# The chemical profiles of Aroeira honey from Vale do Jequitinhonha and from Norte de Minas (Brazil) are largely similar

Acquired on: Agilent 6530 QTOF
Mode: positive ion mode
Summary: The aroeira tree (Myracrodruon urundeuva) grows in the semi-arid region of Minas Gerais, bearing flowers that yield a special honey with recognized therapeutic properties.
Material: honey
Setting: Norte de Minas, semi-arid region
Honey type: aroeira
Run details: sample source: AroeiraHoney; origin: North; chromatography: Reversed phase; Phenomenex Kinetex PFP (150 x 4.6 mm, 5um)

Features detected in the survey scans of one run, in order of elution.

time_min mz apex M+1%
6.48 315.155 1.3e3 -
6.48 319.129 1.3e3 -
6.48 135.045 1.1e3 -
6.50 232.136 2.4e3 -
6.50 150.091 1.7e3 -
6.50 178.124 1.7e3 -
6.50 331.147 1.5e3 -
6.50 404.059 1.3e3 -
6.50 232.096 1.2e3 -
6.50 133.082 1.1e3 -
6.51 232.133 2.4e3 -
6.51 412.092 1.6e3 36
6.52 274.109 1.7e3 -
6.52 652.244 1.5e3 47
6.52 220.097 1.4e3 -
6.52 310.076 1.3e3 -
6.53 402.064 3.0e3 -
6.53 276.055 2.5e3 -
6.53 144.081 1.9e3 -
6.53 218.080 1.7e3 -
6.53 546.152 1.6e3 35
6.53 424.045 1.0e3 -
6.53 246.113 4.5e3 22
6.53 709.190 1.9e3 44
6.53 217.103 1.6e3 -
6.53 202.086 1.5e3 -
6.53 250.107 1.1e3 -
6.53 388.081 1.1e3 -
6.53 112.038 9.8e2 -
6.54 162.091 4.0e3 -
6.54 143.059 2.0e3 -
6.54 382.059 1.9e3 -
6.54 217.106 1.7e3 -
6.54 700.231 1.2e3 -
6.55 464.063 2.2e3 22
6.55 694.221 2.0e3 -
6.55 381.052 1.1e3 -
6.55 163.094 1.0e3 -
6.55 210.049 1.0e3 -
6.56 179.089 2.1e3 -
6.56 178.122 1.8e3 -
6.56 715.200 1.5e3 -
6.56 228.101 1.2e3 -
6.56 721.216 1.1e3 -
6.57 127.039 2.5e3 -
6.57 280.118 1.5e3 -
6.57 190.087 1.4e3 -
6.57 162.131 1.2e3 -
6.57 297.238 1.2e3 -
6.57 420.033 1.1e3 -
6.58 283.137 4.1e3 -
6.58 204.104 1.4e3 -
6.58 268.118 1.3e3 -
6.59 106.067 4.1e3 -
6.59 501.159 3.9e3 27
6.59 731.171 1.9e3 42
6.59 298.130 1.6e3 -
6.59 222.109 1.3e3 -
6.59 693.218 4.6e3 -
6.59 752.149 1.8e3 66
6.59 368.097 1.5e3 -
6.59 244.098 1.5e3 -
6.59 405.172 1.4e3 -
6.59 544.110 1.1e3 -
6.60 367.098 3.1e3 -
6.60 120.051 1.8e3 -
6.60 470.166 1.5e3 -
6.60 546.141 1.4e3 -
6.60 320.107 1.1e3 -
6.60 569.117 1.1e3 -
6.60 144.064 1.1e3 -
6.61 208.097 4.4e3 -
6.61 353.133 3.5e3 25
6.61 699.232 2.8e3 -
6.61 553.148 2.5e3 47
6.61 418.035 2.0e3 -
6.61 499.166 1.6e3 46
6.61 292.027 1.4e3 -
6.61 547.136 1.4e3 43
6.61 421.059 1.3e3 -
6.61 730.165 1.0e3 -
6.62 188.068 3.9e3 -
6.62 529.151 3.8e3 -
6.62 701.214 2.7e3 32
6.62 387.160 2.1e3 -
6.62 230.079 1.6e3 -
6.62 250.041 1.5e3 -
6.62 517.179 1.5e3 -
6.62 407.067 1.4e3 -
6.62 234.062 1.2e3 -
6.62 734.190 1.2e3 -
6.62 397.113 1.1e3 -
6.62 1104.243 1.0e3 61
6.62 726.216 1.0e3 -
6.62 354.133 9.9e2 -
6.63 520.205 3.8e3 37
6.63 255.982 3.1e3 -
6.63 385.086 3.0e3 -
6.63 528.145 2.7e3 -
6.63 518.213 2.5e3 45
6.63 391.095 2.4e3 -
6.63 539.158 2.0e3 -
6.63 515.187 1.9e3 -
6.63 556.173 1.6e3 -
6.63 101.038 1.6e3 -
6.63 542.186 1.5e3 -
6.63 723.196 1.3e3 -
6.63 572.140 1.3e3 -
6.63 387.086 1.3e3 -
6.63 321.095 1.2e3 -
6.63 451.111 1.2e3 -
6.63 516.190 1.2e3 -
6.63 550.167 1.1e3 -
6.63 750.162 1.1e3 70
6.64 339.106 3.4e3 30
6.64 302.010 2.8e3 -
6.64 117.057 1.5e3 -
6.64 549.162 1.5e3 -
6.64 257.980 1.3e3 -
6.64 896.239 1.1e3 -
6.64 365.106 3.0e3 -
6.64 392.099 1.3e3 -
6.64 547.142 1.1e3 -
6.65 202.098 1.8e3 -
6.65 299.115 1.4e3 -
6.65 454.171 1.3e3 -
6.66 264.168 2.0e3 -
6.66 359.120 1.0e3 -
6.67 144.079 1.5e3 -
6.67 152.981 1.5e3 -
6.68 391.284 2.6e3 -
6.68 256.098 1.1e3 -
6.69 321.142 2.0e3 -
6.69 143.058 1.3e3 -
6.70 320.124 4.5e3 -
6.70 140.958 1.3e3 -
6.70 126.949 1.1e3 -
6.72 150.091 9.9e2 -
6.73 220.118 4.5e3 -
6.73 242.101 3.8e3 -
6.73 133.928 1.7e3 -
6.73 184.097 1.4e3 -
6.73 138.966 1.2e3 -
6.74 202.108 2.4e3 -
6.74 381.141 1.8e3 -
6.74 313.132 1.7e3 -
6.75 405.154 1.1e3 -
6.75 349.176 1.1e3 -
6.75 141.004 1.0e3 -
6.76 393.203 1.4e3 -
6.76 193.928 1.1e3 -
6.78 283.119 2.8e3 -
6.79 162.131 1.3e3 -
6.79 119.073 1.2e3 -
6.80 393.294 1.4e3 33
6.80 134.096 3.4e3 13
6.80 179.090 1.4e3 -
6.80 365.103 1.2e3 -
6.81 138.964 1.7e3 -
6.81 409.159 1.1e3 -
6.83 230.129 2.5e3 -
6.83 274.119 2.3e3 -
6.83 156.077 2.0e3 -
6.83 273.180 9.9e2 -
6.84 342.108 1.5e3 -
6.84 256.107 1.1e3 -
6.84 258.123 1.1e3 -
6.85 133.927 2.0e3 -
6.85 148.075 1.1e3 -
6.85 230.175 1.0e3 -
6.85 140.956 1.0e3 -
6.86 173.109 1.5e3 -
6.86 134.893 1.5e3 -
6.86 131.067 1.1e3 -
6.86 279.159 1.1e3 -
6.86 351.079 1.1e3 -
6.86 191.118 3.2e3 -
6.86 157.076 1.7e3 -
6.86 263.106 9.9e2 -
6.87 234.114 1.8e3 -
6.87 185.111 1.4e3 -
6.88 127.073 1.6e3 -
6.88 252.124 1.3e3 -
6.89 232.134 3.1e3 23
6.89 221.093 2.8e3 -
6.89 234.111 2.4e3 -
6.89 248.129 1.4e3 -
6.89 141.002 1.4e3 -
6.90 158.060 4.0e3 -
6.90 192.066 1.9e3 -
6.90 248.127 1.8e3 -
6.91 136.076 3.8e3 -
6.91 367.151 2.7e3 26
6.91 146.060 2.4e3 -
6.91 121.029 2.0e3 -
6.91 262.108 1.9e3 -
6.91 174.056 1.9e3 -
6.91 167.034 1.4e3 -
6.91 118.065 1.2e3 -
6.91 148.040 1.0e3 -
6.92 381.144 3.3e3 -
6.92 120.046 1.2e3 -
6.92 138.967 1.2e3 -
6.93 414.270 1.5e3 -
6.93 122.969 1.4e3 -
6.94 217.105 4.4e3 -
6.94 244.942 1.9e3 -
6.94 123.057 1.0e3 -
6.95 264.125 2.1e3 -
6.95 137.965 1.4e3 -
6.95 124.039 1.1e3 -
6.95 126.953 9.9e2 -
6.96 401.193 1.4e3 -
6.96 170.995 1.4e3 -
6.96 341.121 1.2e3 -
6.96 339.154 1.2e3 -
6.96 126.966 1.1e3 -
6.96 349.178 1.1e3 -
6.97 250.105 1.3e3 -
6.97 152.905 1.3e3 -
6.97 159.064 1.1e3 -
6.98 110.070 1.3e3 -
6.98 294.134 1.1e3 -
6.99 121.029 2.4e3 -
6.99 116.931 1.4e3 -
6.99 337.137 1.3e3 -
6.99 138.964 1.3e3 -
7.01 279.162 1.1e3 -
7.01 114.950 1.0e3 -
7.02 154.975 1.3e3 -
7.02 122.970 1.1e3 -
7.02 116.069 1.1e3 -
7.02 308.147 1.7e3 -
7.02 265.023 1.7e3 -
7.02 227.126 1.4e3 -
7.02 157.078 1.4e3 -
7.03 326.159 3.8e3 -
7.03 301.196 1.2e3 -
7.03 134.942 1.1e3 -
7.04 206.117 1.5e3 -
7.04 166.959 1.1e3 -
7.04 412.162 1.1e3 -
7.05 216.121 1.1e3 -
7.07 367.150 1.1e3 -
7.07 428.191 1.9e3 -
7.08 234.147 1.3e3 -
7.09 132.081 4.1e3 -
7.09 161.061 1.4e3 -
7.09 136.075 1.2e3 -
7.09 185.111 1.1e3 -
7.10 289.155 4.6e3 -
7.10 152.904 1.7e3 -
7.10 185.110 1.2e3 -
7.11 398.182 2.3e3 -
7.11 162.131 1.0e3 -
7.12 501.158 1.4e3 39
7.12 179.089 1.2e3 -
7.12 365.104 1.2e3 -
7.13 447.207 1.4e3 -
7.13 243.939 1.1e3 -
7.13 512.373 3.1e3 43
7.13 107.050 2.6e3 -
7.13 170.996 1.3e3 -
7.14 306.131 2.3e3 -
7.14 309.096 1.6e3 -
7.14 122.966 1.4e3 -
7.14 109.944 1.1e3 -
7.15 297.241 1.8e3 -
7.15 529.151 1.1e3 -
7.15 371.120 1.1e3 -
7.15 254.994 1.1e3 -
7.15 261.042 9.9e2 -
7.16 349.140 4.3e3 -
7.16 276.123 3.4e3 -
7.16 329.171 1.7e3 -
7.16 277.125 1.3e3 -
7.17 122.969 1.4e3 -
7.17 353.302 1.1e3 -
7.17 145.074 1.1e3 -
7.18 129.102 1.3e3 -
7.18 105.042 1.7e3 -
7.18 311.136 9.8e2 -
7.19 339.106 2.1e3 -
7.19 176.069 1.2e3 -
7.20 265.024 1.8e3 -
7.20 447.202 1.4e3 -
7.20 299.114 1.3e3 -
7.20 279.161 1.2e3 -
7.20 234.147 1.1e3 -
7.21 134.097 2.4e3 -
7.21 273.095 1.1e3 -
7.23 123.117 1.9e3 -
7.23 292.119 1.4e3 -
7.23 353.302 1.1e3 32
7.24 173.106 2.0e3 -
7.24 109.029 1.4e3 -
7.24 289.096 1.3e3 -
7.24 248.128 3.4e3 -
7.24 174.147 1.0e3 -
7.25 152.980 1.6e3 -
7.25 315.154 1.3e3 -
7.26 149.058 2.5e3 -
7.26 112.955 1.9e3 -
7.26 176.072 1.2e3 -
7.26 441.803 1.2e3 -
7.27 268.145 4.1e3 24
7.27 133.052 2.6e3 -
7.27 166.086 1.9e3 -
7.27 109.102 1.3e3 -
7.27 140.959 1.1e3 -
7.27 187.150 1.1e3 -
7.27 109.069 9.8e2 -
7.28 117.058 3.1e3 -
7.28 133.054 2.0e3 -
7.28 247.106 1.3e3 -
7.29 200.093 2.1e3 -
7.29 192.103 1.9e3 -
7.29 146.060 1.1e3 -
7.29 222.075 1.0e3 -
7.29 186.149 4.5e3 -
7.29 132.043 1.0e3 -
7.30 154.087 2.9e3 -
7.30 279.161 1.4e3 -
7.30 249.132 9.9e2 -
7.31 160.076 3.8e3 -
7.31 135.042 1.1e3 -
7.32 191.118 1.6e3 -
7.32 137.064 1.2e3 -
7.33 167.050 3.5e3 -
7.33 109.045 2.8e3 -
7.33 111.060 2.7e3 -
7.33 142.086 2.5e3 -
7.33 222.024 1.1e3 -
7.33 135.081 1.1e3 -
7.33 441.800 9.9e2 -
7.34 123.060 1.7e3 -
7.34 292.118 1.3e3 -
7.34 389.177 1.1e3 -
7.34 228.041 9.9e2 -
7.34 101.039 2.8e3 -
7.34 143.062 1.2e3 -
7.35 365.103 1.0e3 -
7.36 223.134 2.3e3 -
7.36 185.111 1.5e3 -
7.36 286.154 1.4e3 -
7.37 128.144 3.3e3 -
7.37 441.805 1.2e3 -
7.38 120.954 1.8e3 -
7.38 247.109 1.7e3 -
7.38 140.955 1.4e3 -
7.38 138.965 1.3e3 -
7.40 190.087 3.3e3 -
7.40 131.930 4.6e3 -
7.40 446.201 1.8e3 -
7.40 334.140 1.7e3 -
7.40 339.108 1.5e3 -
7.40 166.959 1.1e3 -
7.40 351.078 1.1e3 -
7.40 134.940 1.0e3 -
7.41 145.076 2.2e3 -
7.41 414.273 1.4e3 -
7.41 127.041 1.4e3 -
7.42 279.163 1.4e3 -
7.42 173.107 1.1e3 -
7.43 149.059 3.8e3 -
7.44 135.053 2.3e3 -
7.44 258.171 1.8e3 -
7.44 170.996 1.2e3 -
7.44 303.144 1.1e3 -
7.45 121.085 1.1e3 -
7.45 154.050 2.7e3 -
7.45 395.182 2.6e3 -
7.45 159.067 2.1e3 -
7.45 222.112 1.2e3 -
7.45 175.920 1.1e3 -
7.46 227.129 1.1e3 -
7.47 319.166 1.9e3 -
7.47 241.104 1.9e3 -
7.47 287.103 1.2e3 -
7.47 167.035 1.2e3 -
7.48 222.115 1.5e3 -
7.48 141.002 1.2e3 -
7.49 264.129 1.1e3 -
7.50 297.243 1.7e3 -
7.50 359.153 1.2e3 -
7.51 382.151 1.5e3 -
7.51 341.145 1.4e3 -
7.51 303.146 1.1e3 -
7.51 322.130 2.7e3 -
7.51 194.119 1.3e3 -
7.51 201.123 1.1e3 -
7.52 146.060 3.4e3 -
7.52 161.060 1.7e3 -
7.52 111.045 1.1e3 -
7.53 313.129 3.9e3 28
7.53 289.119 1.1e3 -
7.53 943.992 1.1e3 -
7.54 118.919 4.2e3 -
7.54 133.065 1.8e3 -
7.54 308.113 1.4e3 -
